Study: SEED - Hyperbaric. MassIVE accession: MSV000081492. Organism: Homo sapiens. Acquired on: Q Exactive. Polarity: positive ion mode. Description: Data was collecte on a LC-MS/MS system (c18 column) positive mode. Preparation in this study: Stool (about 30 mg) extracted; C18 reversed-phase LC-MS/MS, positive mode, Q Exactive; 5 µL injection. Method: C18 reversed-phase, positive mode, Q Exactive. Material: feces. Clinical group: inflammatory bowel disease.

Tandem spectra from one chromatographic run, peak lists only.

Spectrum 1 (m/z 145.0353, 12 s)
strong (>30%): 84.9598 122.0193
medium (5-30%): 102.9703 120.9809 121.9662
weak (<5%): 56.9653 85.9632 97.0077 98.0964 99.0440

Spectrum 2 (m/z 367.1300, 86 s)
strong (>30%): 321.1220
medium (5-30%): 120.0808 163.0278 189.0434 207.0540 233.0697 251.0800 277.0955 322.1256
weak (<5%): 60.0448 70.0655 84.0809 86.0965 136.0757 166.0863

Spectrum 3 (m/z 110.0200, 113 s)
strong (>30%): 87.0041
medium (5-30%): 56.9652 77.9989 79.0180 88.0232 96.0093
weak (<5%): 70.0128 72.9375 86.0065 88.0041 90.9479 97.0095

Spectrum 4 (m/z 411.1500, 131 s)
strong (>30%): 365.1485
medium (5-30%): 163.0277 189.0433 207.0540 233.0696 251.0799 277.0954 321.1218 366.1517
weak (<5%): 70.0654 259.0849 303.1108

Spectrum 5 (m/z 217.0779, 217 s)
strong (>30%): 217.0779
medium (5-30%): 72.0811 157.0415
weak (<5%): 80.9478 127.0161 176.9725 178.0997

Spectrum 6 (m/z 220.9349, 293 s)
strong (>30%): 90.9767
medium (5-30%): 160.0758
weak (<5%): 161.0789

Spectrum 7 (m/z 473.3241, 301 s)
strong (>30%): 473.3240
medium (5-30%): 89.0598
weak (<5%): 56.9812 64.9778 70.0655 86.0963 103.0420 133.0858 184.0413 196.2446 207.9849 323.0066

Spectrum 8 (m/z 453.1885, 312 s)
strong (>30%): 453.1881
medium (5-30%): 73.0651 140.0683
weak (<5%): 52.9914 86.0346 91.9467 378.2601

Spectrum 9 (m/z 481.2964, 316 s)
strong (>30%): 90.9767 435.2483
medium (5-30%): 436.2523 463.2885
weak (<5%): 89.0592 109.1015 145.1012 173.1327 365.3201 374.8321 383.3317

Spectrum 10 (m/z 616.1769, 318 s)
strong (>30%): 557.1638 616.1771
medium (5-30%): 413.2365 493.1938 498.1506 558.1663
weak (<5%): 73.0287 89.0597 133.0856 154.9327 161.1324 172.9425 190.9534 195.9588 213.9693 395.2251 431.2473 499.1537 511.2048

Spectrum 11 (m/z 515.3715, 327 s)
strong (>30%): 515.3746
medium (5-30%): 70.0657 72.0809 80.9486 81.0700 89.9323 90.9768 100.1121 109.1019 120.0804 261.1918 300.2980 439.4571

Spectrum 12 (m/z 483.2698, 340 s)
strong (>30%): 90.9767 437.2633
medium (5-30%): 64.9775 80.9478 140.0679 237.1238 438.2676
weak (<5%): 86.0963 89.0593 95.0468 172.8421 288.9207 308.3509

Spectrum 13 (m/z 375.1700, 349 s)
strong (>30%): 334.1413
medium (5-30%): 90.9766 335.1466
weak (<5%): 238.9080

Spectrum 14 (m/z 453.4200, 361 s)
strong (>30%): 59.0608 395.3638
medium (5-30%): 60.0561 197.2011 282.2793 313.2744 377.3534 396.3676
weak (<5%): 57.0703 71.0856 89.0596 90.9767 95.0854 123.1174 238.1551 238.9647 412.2282

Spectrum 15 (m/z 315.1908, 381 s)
strong (>30%): 149.0598 250.9006 268.9118 315.1900
medium (5-30%): 84.9598 105.0332 111.0985 121.8617 184.8887 194.9104 212.9208 223.2504 224.9216 269.8967 292.9118

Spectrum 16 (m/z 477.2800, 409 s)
strong (>30%): 477.2823
medium (5-30%): 89.0600 90.9765 133.0857 165.0911
weak (<5%): 64.9778 83.0348 84.0793 85.9623 99.8981 113.8737 133.0684 138.0131 322.6645 452.8174 471.1785

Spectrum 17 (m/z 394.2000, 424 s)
strong (>30%): 89.0598 90.9767 95.9073 133.0866 220.9182 302.3033 371.1879

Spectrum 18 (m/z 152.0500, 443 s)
strong (>30%): 88.0043 97.0096 152.0473
medium (5-30%): 58.0656 59.0733 78.9990 87.0042 89.0020 98.0072 100.0143 106.0149 111.0203 115.9641 133.9747 138.9799
weak (<5%): 99.0133 109.0196 112.0180 113.9637 116.9720 117.9596 128.0191 131.9744 135.9698

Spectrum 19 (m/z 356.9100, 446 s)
strong (>30%): 90.9767 220.9347
medium (5-30%): 288.9220
weak (<5%): 309.8996 320.8426

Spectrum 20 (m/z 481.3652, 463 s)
strong (>30%): 449.2411 481.3665
medium (5-30%): 62.9821 156.9640 269.2472
weak (<5%): 94.9879 269.9681

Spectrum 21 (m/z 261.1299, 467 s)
strong (>30%): 90.9766 261.1311
weak (<5%): 66.9573

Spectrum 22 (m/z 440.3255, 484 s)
strong (>30%): 90.9767 440.3259
medium (5-30%): 54.0476 115.0756 158.0340 158.9641 400.7691 411.8344

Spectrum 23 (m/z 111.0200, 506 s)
strong (>30%): 87.0041 88.0043 97.0096
medium (5-30%): 89.0020 96.0094 98.0072
weak (<5%): 70.0656 77.9990 78.9990 106.0149

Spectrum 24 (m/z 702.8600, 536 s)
strong (>30%): 90.9766 158.9643 226.9516
medium (5-30%): 362.9254
weak (<5%): 134.1377 367.8891 604.3564

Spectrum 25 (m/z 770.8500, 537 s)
strong (>30%): 90.9765 158.9642 226.9517
medium (5-30%): 362.9278
weak (<5%): 55.0864 75.9755 91.9298 246.1541 294.9365 338.4073 430.9153 473.8365 490.1767 607.2911 652.0596

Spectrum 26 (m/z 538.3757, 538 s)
strong (>30%): 64.9777 90.9769 200.9522
medium (5-30%): 148.8445 148.8554 258.8538 470.0365

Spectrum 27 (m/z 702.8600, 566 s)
strong (>30%): 90.9766 158.9643 226.9518
medium (5-30%): 362.9262
weak (<5%): 66.9001 121.1119 142.9798 204.1726 260.7466 294.9398 441.6505 470.2507 666.0609

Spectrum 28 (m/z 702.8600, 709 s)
strong (>30%): 90.9767 158.9642 226.9517
medium (5-30%): 362.9269
weak (<5%): 227.9553 294.9383 430.9119

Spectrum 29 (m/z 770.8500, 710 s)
strong (>30%): 90.9766 158.9641 226.9516
medium (5-30%): 362.9267
weak (<5%): 294.9380 430.9133

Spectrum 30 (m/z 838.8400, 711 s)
strong (>30%): 90.9766 158.9641 226.9517
medium (5-30%): 362.9265 430.9128
weak (<5%): 294.9388
